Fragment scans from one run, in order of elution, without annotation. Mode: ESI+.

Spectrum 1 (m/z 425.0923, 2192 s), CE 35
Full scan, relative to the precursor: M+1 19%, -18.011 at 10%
strong (>30%): 407.1654 406.4085 389.1176 378.3077
medium (5-30%): 415.2414 381.1661 379.2704 339.1647 295.2394 216.1042

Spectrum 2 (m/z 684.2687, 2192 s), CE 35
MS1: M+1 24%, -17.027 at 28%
strong (>30%): 666.5128 665.6129 523.2996 521.1210 486.9698 428.9310 342.8929 341.0538 324.8543 307.2966

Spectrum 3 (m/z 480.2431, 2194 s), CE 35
strong (>30%): 462.3386 318.2044 317.0714
medium (5-30%): 444.3170 436.3825 394.1102 232.0811 229.9309 214.0596 212.0868

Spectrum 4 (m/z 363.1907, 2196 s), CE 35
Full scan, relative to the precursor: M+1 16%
strong (>30%): 303.2184 234.1436
weak (<5%): 187.1041

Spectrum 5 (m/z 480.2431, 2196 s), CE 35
strong (>30%): 462.3110 318.1157 317.0999
medium (5-30%): 470.7215 436.3225 394.3004 295.0544 232.1159 214.1398 212.1133

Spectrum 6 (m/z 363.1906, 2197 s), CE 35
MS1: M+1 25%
strong (>30%): 303.1664 234.1284
medium (5-30%): 187.1059
weak (<5%): 213.2351

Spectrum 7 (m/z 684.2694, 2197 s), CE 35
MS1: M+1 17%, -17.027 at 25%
strong (>30%): 665.8334 523.1529 486.8738 325.0585
medium (5-30%): 666.6623 638.6778 624.6635 429.1805 342.3803 270.9390

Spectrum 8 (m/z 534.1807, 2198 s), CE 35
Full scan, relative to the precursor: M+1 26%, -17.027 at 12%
strong (>30%): 516.3571 338.9561 321.0439 160.9574
medium (5-30%): 459.1054 405.4855 356.1465 340.6720 322.9522 319.2550

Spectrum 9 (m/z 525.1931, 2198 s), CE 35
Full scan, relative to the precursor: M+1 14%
strong (>30%): 393.2166
weak (<5%): 507.4130

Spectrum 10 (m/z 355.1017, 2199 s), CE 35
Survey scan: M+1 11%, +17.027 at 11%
strong (>30%): 193.0629 163.0070
medium (5-30%): 337.1777
weak (<5%): 336.3414 311.1201 144.9120

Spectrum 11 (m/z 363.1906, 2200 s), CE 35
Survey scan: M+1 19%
strong (>30%): 303.2260 234.1107
medium (5-30%): 304.2019 235.2269
weak (<5%): 187.2021

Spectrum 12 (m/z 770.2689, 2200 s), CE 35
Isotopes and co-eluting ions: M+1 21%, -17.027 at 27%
strong (>30%): 410.9548 393.1492
medium (5-30%): 641.2331 590.8691 429.1336 428.4083 392.3924 375.2855 357.1761 231.0104

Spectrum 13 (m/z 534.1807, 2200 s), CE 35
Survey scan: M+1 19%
strong (>30%): 516.3848 321.1138 161.0567
medium (5-30%): 515.4915 372.0861 340.7996 339.1685 338.4001 322.8413 319.2516

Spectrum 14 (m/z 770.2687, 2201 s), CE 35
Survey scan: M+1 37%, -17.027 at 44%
strong (>30%): 410.9301 393.0549 375.0131
medium (5-30%): 590.9922 590.3310 428.9048 392.3522 356.9446 289.1953 231.0775

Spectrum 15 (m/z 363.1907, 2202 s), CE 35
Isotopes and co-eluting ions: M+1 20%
strong (>30%): 303.2198 234.1526
medium (5-30%): 304.2053 235.1000 187.1952

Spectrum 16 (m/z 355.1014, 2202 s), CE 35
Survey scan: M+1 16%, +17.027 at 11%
strong (>30%): 162.9811
medium (5-30%): 337.1364 192.9930
weak (<5%): 144.9809

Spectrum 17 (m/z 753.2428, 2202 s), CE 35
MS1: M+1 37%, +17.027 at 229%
strong (>30%): 738.7014 735.3022 717.2905 690.2524 633.2704 621.5063 592.4693 582.3892 393.3065 323.2111

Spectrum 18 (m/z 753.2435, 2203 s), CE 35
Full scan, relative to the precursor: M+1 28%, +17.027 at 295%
strong (>30%): 735.3569 734.4714 721.5107 708.5063 676.1950 582.4609 539.3702 397.1049
medium (5-30%): 620.4854 382.7059

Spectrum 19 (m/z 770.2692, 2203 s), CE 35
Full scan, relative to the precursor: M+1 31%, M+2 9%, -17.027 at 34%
strong (>30%): 411.9608 410.8480 392.8316
medium (5-30%): 591.7546 591.0124 429.0950 393.9651 375.3929 374.7701 230.8629

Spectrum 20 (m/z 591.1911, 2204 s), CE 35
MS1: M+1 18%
strong (>30%): 573.3835 572.5157 559.5040 442.9883
medium (5-30%): 547.0220 545.1052 461.1589 451.3199 414.5001 337.3296

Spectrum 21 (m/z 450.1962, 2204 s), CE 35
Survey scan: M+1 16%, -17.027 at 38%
strong (>30%): 433.2630 432.4235 415.0799 397.0880 287.2392 167.0388
medium (5-30%): 431.1884 414.2757 388.3934 288.2182

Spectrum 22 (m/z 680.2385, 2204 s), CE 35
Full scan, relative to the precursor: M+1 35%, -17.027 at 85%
strong (>30%): 662.4376 661.4648 355.2607 308.1383
medium (5-30%): 672.0747 632.7255 551.4062 513.0884 487.2373 325.0576

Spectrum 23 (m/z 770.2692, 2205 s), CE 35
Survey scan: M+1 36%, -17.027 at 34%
strong (>30%): 591.8367 590.7161 411.8493 410.7902 394.1086 393.0229 376.1584 375.0405
medium (5-30%): 428.9978 231.1085

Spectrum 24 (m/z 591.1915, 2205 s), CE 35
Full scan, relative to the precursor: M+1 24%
strong (>30%): 573.3299 572.2480 441.9030 425.1326
medium (5-30%): 554.5388 524.3758 475.3497 457.2891 402.0466 279.0305

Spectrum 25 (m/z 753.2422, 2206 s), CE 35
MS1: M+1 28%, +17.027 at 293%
strong (>30%): 736.2010 735.3104
medium (5-30%): 741.8937 691.9473 651.4463 606.4742 583.5282 574.5026 566.8755 506.5459

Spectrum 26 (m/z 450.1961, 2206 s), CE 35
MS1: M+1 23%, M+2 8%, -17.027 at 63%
strong (>30%): 433.0545 432.2135 415.2332 397.2171 288.1846 287.1889 167.0004
medium (5-30%): 431.1761 414.4080 388.3549

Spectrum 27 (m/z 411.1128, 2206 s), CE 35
strong (>30%): 393.1813
medium (5-30%): 401.3585 392.3040 375.3235 349.1202 295.2351 289.1228 249.0011 231.1324 203.1062

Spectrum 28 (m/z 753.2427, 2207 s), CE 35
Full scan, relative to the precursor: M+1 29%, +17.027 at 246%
strong (>30%): 736.3372 674.4101 622.1598 574.5021 573.7381 559.4457 557.1149 542.5187
medium (5-30%): 677.7272 375.2875

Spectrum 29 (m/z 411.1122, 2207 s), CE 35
strong (>30%): 392.9003 317.2346
medium (5-30%): 380.7970 375.1073 365.1996 337.3347 318.2221 295.1829 231.1954 203.1270

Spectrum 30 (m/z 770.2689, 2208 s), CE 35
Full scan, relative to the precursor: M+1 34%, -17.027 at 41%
strong (>30%): 592.8845 413.3080 411.9025 410.7587 393.1530
medium (5-30%): 736.5923 430.0228 376.1194 375.0441 230.8932

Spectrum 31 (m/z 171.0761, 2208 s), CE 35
strong (>30%): 153.0490 130.0092 88.9669
medium (5-30%): 154.0671 143.0700 135.0975 129.0194 125.0257 109.1104 71.9280

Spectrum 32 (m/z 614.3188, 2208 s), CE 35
strong (>30%): 596.2416 595.2067 577.3315 452.4301 437.2940
medium (5-30%): 581.9547 569.4577 544.1008 527.6509 512.9650

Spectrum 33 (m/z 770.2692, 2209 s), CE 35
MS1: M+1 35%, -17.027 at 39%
strong (>30%): 759.7922 592.0256 413.0443 412.0521 411.1463 393.9706 393.0465
medium (5-30%): 590.6588 460.7291 374.7930

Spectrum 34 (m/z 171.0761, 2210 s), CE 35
strong (>30%): 153.0267 129.9665 88.9658
medium (5-30%): 154.0010 143.0668 129.1108 126.1001 125.0769 112.9080 109.0869

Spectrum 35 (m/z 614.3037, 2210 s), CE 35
strong (>30%): 596.3495 595.3637 577.2735
medium (5-30%): 571.9946 569.2214 565.3342 543.1264 452.2198 437.1669 297.1885

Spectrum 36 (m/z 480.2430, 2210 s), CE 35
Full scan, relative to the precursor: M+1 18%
strong (>30%): 463.3634 462.4777 403.1797
medium (5-30%): 464.3001 445.4404 444.5051 433.1686 361.1870 349.1782 319.1693

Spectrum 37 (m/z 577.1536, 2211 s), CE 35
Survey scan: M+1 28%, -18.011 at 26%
strong (>30%): 559.2150 529.2755 511.3093 457.2750
medium (5-30%): 541.1600 523.1259 499.2763 481.1951 446.1182 421.3759

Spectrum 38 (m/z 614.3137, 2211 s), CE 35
strong (>30%): 596.1891 595.0783 569.3392 451.9910
medium (5-30%): 597.8234 597.2177 544.1127 542.9472 513.0370 485.2527

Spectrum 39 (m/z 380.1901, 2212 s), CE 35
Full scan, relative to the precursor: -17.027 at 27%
strong (>30%): 362.3512 361.3371 352.0514 305.2711
medium (5-30%): 370.7978 348.8828 344.2390 306.2166 154.9882 128.9859

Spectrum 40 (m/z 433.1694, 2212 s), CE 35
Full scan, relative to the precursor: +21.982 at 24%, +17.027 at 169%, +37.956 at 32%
strong (>30%): 415.2625 414.2215 271.0782
medium (5-30%): 423.7794 397.1877 373.2517 351.6823 185.0911 157.0379 139.0905

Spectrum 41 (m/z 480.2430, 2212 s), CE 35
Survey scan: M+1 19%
strong (>30%): 463.3994 462.5209 444.9526
medium (5-30%): 464.3474 437.2491 433.1637 403.1654 361.1472 349.1358 319.0648

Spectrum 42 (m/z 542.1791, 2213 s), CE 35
strong (>30%): 524.1465
medium (5-30%): 506.4071 505.7612 456.3332 395.1471 377.2371
weak (<5%): 438.3782 431.2769 421.2646 333.1423

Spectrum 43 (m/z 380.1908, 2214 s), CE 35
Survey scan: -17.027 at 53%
strong (>30%): 362.4122 352.2786 305.2318
medium (5-30%): 363.1582 351.1855 344.2803 306.3260 155.0288 129.1372 112.1356

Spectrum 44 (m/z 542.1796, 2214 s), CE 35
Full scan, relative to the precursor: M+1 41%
strong (>30%): 524.1114 506.3284
medium (5-30%): 456.2299 395.1255 377.1672
weak (<5%): 438.3416 431.3075 333.2631 299.1159 249.1512

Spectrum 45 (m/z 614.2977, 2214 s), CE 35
strong (>30%): 596.5054 595.5326 578.3969 577.1193 569.4553 560.8388 513.2729 485.4025 467.1706 437.4951

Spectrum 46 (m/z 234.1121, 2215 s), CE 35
strong (>30%): 176.9565

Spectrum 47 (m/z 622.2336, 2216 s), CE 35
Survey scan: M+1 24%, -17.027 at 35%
strong (>30%): 604.1373 603.3016 577.3660 493.3154
medium (5-30%): 593.8547 556.7979 548.8637 492.3948 459.1022 357.1906

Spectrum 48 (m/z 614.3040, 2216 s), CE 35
strong (>30%): 596.0674 595.2994 586.5727 569.5478 485.2268 484.0197 467.2575 452.1339 436.9684 367.0395

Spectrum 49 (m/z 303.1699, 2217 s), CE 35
strong (>30%): 234.0971

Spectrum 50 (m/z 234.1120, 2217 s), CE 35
strong (>30%): 176.9559

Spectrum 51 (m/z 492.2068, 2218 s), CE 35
strong (>30%): 475.3728 474.3324 473.3626 417.4041 371.1708 363.3238 329.1730 303.2415 263.2683 163.0825

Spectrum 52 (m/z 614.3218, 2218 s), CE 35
strong (>30%): 596.3375 595.3441 569.4497 539.3670
medium (5-30%): 605.5313 604.7579 602.4992 528.3654 452.4044 437.3774

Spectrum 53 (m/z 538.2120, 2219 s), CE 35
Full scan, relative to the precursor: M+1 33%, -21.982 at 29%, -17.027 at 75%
strong (>30%): 520.9770 520.0715 345.0887 338.9225 327.1900 183.0016
medium (5-30%): 507.6153 344.3909 320.8582 309.1495

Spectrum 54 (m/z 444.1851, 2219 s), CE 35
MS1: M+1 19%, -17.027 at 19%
strong (>30%): 247.1525
medium (5-30%): 426.3987 408.6569 265.0082
weak (<5%): 425.4369 407.9350 229.0793

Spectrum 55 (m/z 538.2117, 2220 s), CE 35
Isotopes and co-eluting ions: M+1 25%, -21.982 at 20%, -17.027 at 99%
strong (>30%): 520.7833 344.9115 338.9725 327.1342 320.6894 183.1501
medium (5-30%): 520.0558 519.3023 341.1746 309.2343

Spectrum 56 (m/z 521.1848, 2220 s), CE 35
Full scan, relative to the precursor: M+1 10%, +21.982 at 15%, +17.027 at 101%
strong (>30%): 503.0939 485.2318 315.1229 273.0424
medium (5-30%): 504.3688 447.3537 381.3039 359.2523 345.2467 297.0034

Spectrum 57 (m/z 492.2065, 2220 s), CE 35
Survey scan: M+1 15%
strong (>30%): 474.3019 473.3194 363.2677 163.0232
medium (5-30%): 475.2357 417.3517 391.1780 343.2529 330.2056 327.6943

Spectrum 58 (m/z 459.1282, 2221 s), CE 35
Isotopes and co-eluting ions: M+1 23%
strong (>30%): 327.2287
weak (<5%): 441.1474 440.2843 340.0566 207.9868

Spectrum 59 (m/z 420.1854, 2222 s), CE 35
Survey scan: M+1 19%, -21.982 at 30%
strong (>30%): 295.0387 270.8768 258.9366 222.9815
medium (5-30%): 294.1978 288.1187 258.1375 252.7574 240.8248 132.9689

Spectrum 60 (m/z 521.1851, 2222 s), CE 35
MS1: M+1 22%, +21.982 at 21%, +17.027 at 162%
strong (>30%): 503.1612 485.1739 315.1316 273.0702
medium (5-30%): 475.3651 381.1899 359.2974 345.1154 339.1309 297.1526

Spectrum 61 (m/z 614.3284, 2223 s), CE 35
strong (>30%): 596.5262 595.4408 583.0550 578.4406 570.3068 568.1836 485.1351 467.4003 452.1935
medium (5-30%): 449.2307

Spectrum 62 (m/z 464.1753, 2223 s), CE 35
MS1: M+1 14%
strong (>30%): 446.3251 338.8114 320.9578
medium (5-30%): 445.5103 402.3321 384.3157 322.2919 320.1203 177.0319 162.8952

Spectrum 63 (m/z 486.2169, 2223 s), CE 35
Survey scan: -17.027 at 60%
strong (>30%): 468.3583 405.2089 335.2045
medium (5-30%): 472.1208 469.2913 467.2749 451.2883 357.2870 336.1837 333.2245

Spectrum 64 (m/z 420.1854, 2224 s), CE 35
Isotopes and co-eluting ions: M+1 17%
strong (>30%): 294.8829 258.9233 223.0740
medium (5-30%): 287.9556 270.8430 258.0506 252.8879 241.1110 150.1051
weak (<5%): 133.0405

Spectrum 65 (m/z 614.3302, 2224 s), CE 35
strong (>30%): 596.2853 570.4174 569.2923 546.3668 532.7369 467.3027
medium (5-30%): 568.3177 485.1313 438.4006 308.3413

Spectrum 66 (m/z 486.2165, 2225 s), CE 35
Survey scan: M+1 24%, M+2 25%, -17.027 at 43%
strong (>30%): 468.2991 451.2766 405.2218 335.1848 333.1776
medium (5-30%): 469.1353 467.2835 450.5112 386.9713 336.2352

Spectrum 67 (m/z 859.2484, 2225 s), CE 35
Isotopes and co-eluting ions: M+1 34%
strong (>30%): 727.2250 565.3087 271.0591
medium (5-30%): 841.3345 595.2370 433.0862
weak (<5%): 840.3769 826.3491 713.6841 697.3338

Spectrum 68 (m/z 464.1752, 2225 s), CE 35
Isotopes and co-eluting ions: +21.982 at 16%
strong (>30%): 446.3010 338.9576 320.9320
medium (5-30%): 429.0601 402.3248 384.2577 322.2589 320.2113 177.0866 162.9354

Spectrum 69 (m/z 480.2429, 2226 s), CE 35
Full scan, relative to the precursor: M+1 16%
strong (>30%): 462.2796 413.9286 318.3018 317.3372 295.0255
medium (5-30%): 471.7552 470.7044 444.3912 414.8240 282.8785

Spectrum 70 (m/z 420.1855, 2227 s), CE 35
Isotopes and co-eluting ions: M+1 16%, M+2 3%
strong (>30%): 402.4312 294.9514 258.8230 223.0030
medium (5-30%): 403.1785 296.0000 270.8872 259.7967 241.1892 224.1722

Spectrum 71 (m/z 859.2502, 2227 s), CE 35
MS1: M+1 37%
strong (>30%): 727.2728 565.2171 271.1188
medium (5-30%): 697.2399 595.2048 433.1847
weak (<5%): 607.3619 572.3906 449.1508 404.9228

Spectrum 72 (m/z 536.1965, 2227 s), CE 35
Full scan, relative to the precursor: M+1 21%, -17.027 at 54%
strong (>30%): 342.7480 338.9210 320.9072 180.8708
medium (5-30%): 517.5739 501.0413 357.0051 343.3861 223.1351 163.1311

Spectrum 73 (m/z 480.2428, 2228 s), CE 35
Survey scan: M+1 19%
strong (>30%): 462.3028 461.3942 295.0084 282.8962
medium (5-30%): 444.4602 413.8539 318.2021 317.1802 259.1364 151.1253

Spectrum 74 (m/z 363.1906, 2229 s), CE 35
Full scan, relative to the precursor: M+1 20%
strong (>30%): 303.2062 234.1180
weak (<5%): 187.1488

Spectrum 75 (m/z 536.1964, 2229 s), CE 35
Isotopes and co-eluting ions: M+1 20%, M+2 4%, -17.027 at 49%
strong (>30%): 518.7852 342.8812 338.9734
medium (5-30%): 517.5322 500.8223 342.1540 320.8203 223.1771 180.8698 162.9610

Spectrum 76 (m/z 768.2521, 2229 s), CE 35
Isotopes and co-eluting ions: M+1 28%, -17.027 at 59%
strong (>30%): 410.9752 392.8541
medium (5-30%): 588.6352 410.2559 409.2648 391.0322 374.9218 357.0491 248.9089 230.9928

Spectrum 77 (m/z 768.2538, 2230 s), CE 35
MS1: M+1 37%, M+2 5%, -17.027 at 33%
strong (>30%): 588.5582 410.9341 393.0304
medium (5-30%): 426.8131 410.2986 408.9532 392.3304 374.8946 357.0943 231.0883

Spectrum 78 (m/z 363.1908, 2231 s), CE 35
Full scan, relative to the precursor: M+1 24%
strong (>30%): 303.1988 234.1600
weak (<5%): 187.1574

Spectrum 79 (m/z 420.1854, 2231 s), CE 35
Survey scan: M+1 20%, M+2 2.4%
strong (>30%): 402.9855 294.9813 223.0282
medium (5-30%): 402.0998 295.9351 294.3116 288.0386 270.8463 240.8762 224.0435

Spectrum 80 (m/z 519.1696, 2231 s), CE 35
strong (>30%): 501.3738 500.6104 387.3114 252.9910
medium (5-30%): 483.2580 475.5111 465.1692 357.2742 343.1736 339.0579

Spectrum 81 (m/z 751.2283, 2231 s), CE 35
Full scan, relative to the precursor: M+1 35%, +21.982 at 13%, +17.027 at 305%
strong (>30%): 736.0407 705.3854 660.8698 623.1912 589.3792 580.6545
medium (5-30%): 732.4391 620.8844 501.0706 342.1077

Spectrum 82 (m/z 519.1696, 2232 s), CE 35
strong (>30%): 501.1415 482.8111 387.1832
medium (5-30%): 509.8120 465.2425 429.0268 365.1339 343.2070 271.0178 253.0695

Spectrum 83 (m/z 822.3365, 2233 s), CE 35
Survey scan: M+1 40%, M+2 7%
strong (>30%): 804.3076 797.8636 792.2589 790.7227 731.6252 726.4312 633.1474 552.9297 428.0871 307.2658

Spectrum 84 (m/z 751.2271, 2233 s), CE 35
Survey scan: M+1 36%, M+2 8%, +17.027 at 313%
strong (>30%): 733.4266 732.2400 717.7490 706.4484 639.8527 619.3763 562.0052 422.1267 365.2476 256.3237

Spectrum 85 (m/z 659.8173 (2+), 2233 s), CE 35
strong (>30%): 861.4378 831.5948 458.4225
medium (5-30%): 862.5455 702.5336 651.1176 573.3974 564.6095 559.1335 508.9153

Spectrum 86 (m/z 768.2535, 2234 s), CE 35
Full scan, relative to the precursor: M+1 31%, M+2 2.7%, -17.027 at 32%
strong (>30%): 411.8788 410.7735 393.1126 392.3676
medium (5-30%): 588.4619 409.0082 394.0569 376.0192 374.8487 230.8792

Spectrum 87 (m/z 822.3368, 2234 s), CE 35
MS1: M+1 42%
strong (>30%): 746.5880 697.6904 660.3544
medium (5-30%): 804.8256 789.3890 786.4847 750.3864 726.1113 693.3627 615.4094

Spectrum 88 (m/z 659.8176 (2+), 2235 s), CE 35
strong (>30%): 861.4203 458.4282
medium (5-30%): 862.4465 831.5655 702.5152 573.4398 564.6052 559.0969 508.9579 459.3732

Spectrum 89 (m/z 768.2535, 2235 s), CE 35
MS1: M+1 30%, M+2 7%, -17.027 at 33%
strong (>30%): 411.8542 410.8557 393.0366 375.0882 230.8260
medium (5-30%): 588.8585 409.9443 394.0293 392.3882 391.1583

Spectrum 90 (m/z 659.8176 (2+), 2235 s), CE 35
strong (>30%): 861.4453 458.3973
medium (5-30%): 862.4522 832.5982 831.5982 615.6906 573.4797 559.1940 509.1471 459.5157

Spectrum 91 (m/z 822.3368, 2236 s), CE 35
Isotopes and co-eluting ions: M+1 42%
strong (>30%): 805.2054 766.3263 765.4881 759.7318 660.5876 647.4377
medium (5-30%): 795.5259 738.5900 676.4987 579.8381

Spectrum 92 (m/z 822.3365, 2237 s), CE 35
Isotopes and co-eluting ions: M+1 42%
strong (>30%): 805.2993 789.8306 766.5745 751.3935 691.6279 647.6221 644.9569
medium (5-30%): 807.0533 780.5615 582.5581

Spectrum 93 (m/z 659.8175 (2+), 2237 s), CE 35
strong (>30%): 861.4240 831.6132 458.4305
medium (5-30%): 862.4516 702.5178 573.5926 564.6347 559.0904 509.1284 459.4603

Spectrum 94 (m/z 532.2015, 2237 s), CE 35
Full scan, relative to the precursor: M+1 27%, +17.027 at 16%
strong (>30%): 514.2721 370.2115 263.0918
medium (5-30%): 515.3107 496.2925 475.3589 457.2895 399.7921 367.4005 352.1221

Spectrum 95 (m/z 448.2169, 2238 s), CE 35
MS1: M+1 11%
strong (>30%): 438.9244 430.1258 429.2584
medium (5-30%): 430.9511 427.3392 412.3121 403.1410 325.0155 316.0962 294.9355

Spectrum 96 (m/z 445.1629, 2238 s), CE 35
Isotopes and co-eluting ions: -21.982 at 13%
strong (>30%): 324.1783
medium (5-30%): 427.1463 383.2976 300.0175 195.0312 164.9953 130.0187 128.0896
weak (<5%): 426.3024 177.0217

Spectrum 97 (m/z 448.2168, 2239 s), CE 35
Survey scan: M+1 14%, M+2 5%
strong (>30%): 430.3817 429.5085 367.1663 325.0887 324.1094
medium (5-30%): 438.7990 428.1948 403.3662 316.1668 295.0930

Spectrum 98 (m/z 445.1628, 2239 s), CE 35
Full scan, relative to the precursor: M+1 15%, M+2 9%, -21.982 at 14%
strong (>30%): 324.0785
medium (5-30%): 427.3384 426.4826 383.2182 300.1190 256.1119 164.9870 130.0110 128.0518
weak (<5%): 301.2333

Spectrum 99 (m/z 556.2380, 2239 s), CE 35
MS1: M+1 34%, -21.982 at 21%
strong (>30%): 538.3471 537.4550 520.7709 341.1412 306.3064 305.1693 234.2374
medium (5-30%): 503.2518 323.3408 290.2250

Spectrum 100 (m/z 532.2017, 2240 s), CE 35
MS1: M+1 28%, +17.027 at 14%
strong (>30%): 523.1660 514.3484 513.5463 403.2325 370.2761 367.2426 352.1863 263.2097
medium (5-30%): 442.2934 385.1310

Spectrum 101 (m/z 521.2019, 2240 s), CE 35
strong (>30%): 503.2852 502.3691 485.2531 457.5554 359.2750 345.2641 341.3093 323.1762 311.1988 161.0150

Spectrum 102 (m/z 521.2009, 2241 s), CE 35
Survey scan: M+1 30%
strong (>30%): 503.1722 502.1082 485.3333 358.9973 341.2038 315.2687 311.2008 273.0758 161.0382
medium (5-30%): 323.0929

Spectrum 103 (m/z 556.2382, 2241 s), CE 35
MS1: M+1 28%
strong (>30%): 538.4072 537.4810 521.0473 341.2271 305.3281 234.0458
medium (5-30%): 520.2034 323.2999 306.3021 303.2621

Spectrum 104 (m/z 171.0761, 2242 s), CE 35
strong (>30%): 153.0082 130.0299 88.9919
medium (5-30%): 143.0574 135.1109 129.1233 125.0536 111.0529 109.0702 72.0453

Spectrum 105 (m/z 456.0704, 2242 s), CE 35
strong (>30%): 426.0849
medium (5-30%): 438.1481 330.0973 318.0358
weak (<5%): 437.2072 411.2680 348.0866 326.1496

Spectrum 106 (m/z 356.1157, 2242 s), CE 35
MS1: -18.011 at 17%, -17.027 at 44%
strong (>30%): 338.1324
medium (5-30%): 337.3709 320.1720 162.9436
weak (<5%): 339.0540 327.3442 321.0782 266.8871 231.1843 201.1295

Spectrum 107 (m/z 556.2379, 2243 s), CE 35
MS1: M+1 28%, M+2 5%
strong (>30%): 522.1235 381.1569 342.1970
medium (5-30%): 539.2554 538.3043 521.0787 341.0349 306.2346 290.1973 233.9635

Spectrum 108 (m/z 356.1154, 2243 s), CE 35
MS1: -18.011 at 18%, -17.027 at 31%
strong (>30%): 338.0045
medium (5-30%): 320.1398 162.9655
weak (<5%): 339.1214 327.1699 321.0479 312.3155 311.1859 294.1062 201.1354

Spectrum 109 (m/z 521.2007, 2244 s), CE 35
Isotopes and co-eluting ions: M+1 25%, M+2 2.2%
strong (>30%): 504.1924 503.3708 343.0032 342.1225 180.8177 162.9722
medium (5-30%): 513.4190 360.1602 324.3393 223.2347

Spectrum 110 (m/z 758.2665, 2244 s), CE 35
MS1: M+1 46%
strong (>30%): 740.3566 714.3781 672.3824 655.6730 628.4061 553.4848 508.5186 434.0557 384.9651 281.2025

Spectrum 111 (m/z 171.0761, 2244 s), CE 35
strong (>30%): 153.0491 130.0212 88.9404
medium (5-30%): 143.0662 135.0552 129.0849 126.0215 111.0805 109.0298 72.0092

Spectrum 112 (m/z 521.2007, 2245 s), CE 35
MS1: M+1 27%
strong (>30%): 504.3411 342.6803 180.7847
medium (5-30%): 503.4266 486.3451 359.0497 330.3422 324.3463 223.0670 163.0747

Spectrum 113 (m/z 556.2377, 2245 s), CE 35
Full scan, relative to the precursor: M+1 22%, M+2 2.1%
strong (>30%): 538.5096 522.1732 520.6780 381.1973 306.2791
medium (5-30%): 539.3475 521.5352 342.1517 341.2493 312.2114

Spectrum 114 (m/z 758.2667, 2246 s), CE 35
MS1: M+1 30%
strong (>30%): 713.4025 690.1849 620.4246 580.4578 512.2435 503.1927 429.2007 281.0903
medium (5-30%): 739.4665 720.4961

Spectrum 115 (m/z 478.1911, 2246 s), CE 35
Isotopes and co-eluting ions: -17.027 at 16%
strong (>30%): 460.2285 338.8188 320.9754
medium (5-30%): 413.2932 320.1717 303.1046 285.0272 162.9847 144.8867
weak (<5%): 222.2050

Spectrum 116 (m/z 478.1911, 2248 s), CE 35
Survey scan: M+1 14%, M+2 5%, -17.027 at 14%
strong (>30%): 338.8971 320.8396
medium (5-30%): 460.2454 302.9960 285.0745 162.9374 145.0166
weak (<5%): 349.2645 302.3072 222.0818

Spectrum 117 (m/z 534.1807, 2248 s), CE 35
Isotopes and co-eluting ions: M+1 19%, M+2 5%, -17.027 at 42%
strong (>30%): 517.0222 516.3807 515.7248 341.0091 338.9858 321.0962 319.0571 160.9849
medium (5-30%): 337.3159 336.7150

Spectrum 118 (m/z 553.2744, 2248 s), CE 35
strong (>30%): 507.3425 303.1906 234.1770
medium (5-30%): 363.3599 177.0357
weak (<5%): 535.4270 489.2916 377.4260

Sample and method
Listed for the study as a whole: Petroselinum crispum, blank sample
Acquired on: LTQ-FT (Thermo Fisher Scientific)
Sample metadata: cultivar: Paramount; tissue: root; treatment: cultivation shelf grown; organism: Petroselinum crispum
Title: LC-MS analysis of parsley
Repository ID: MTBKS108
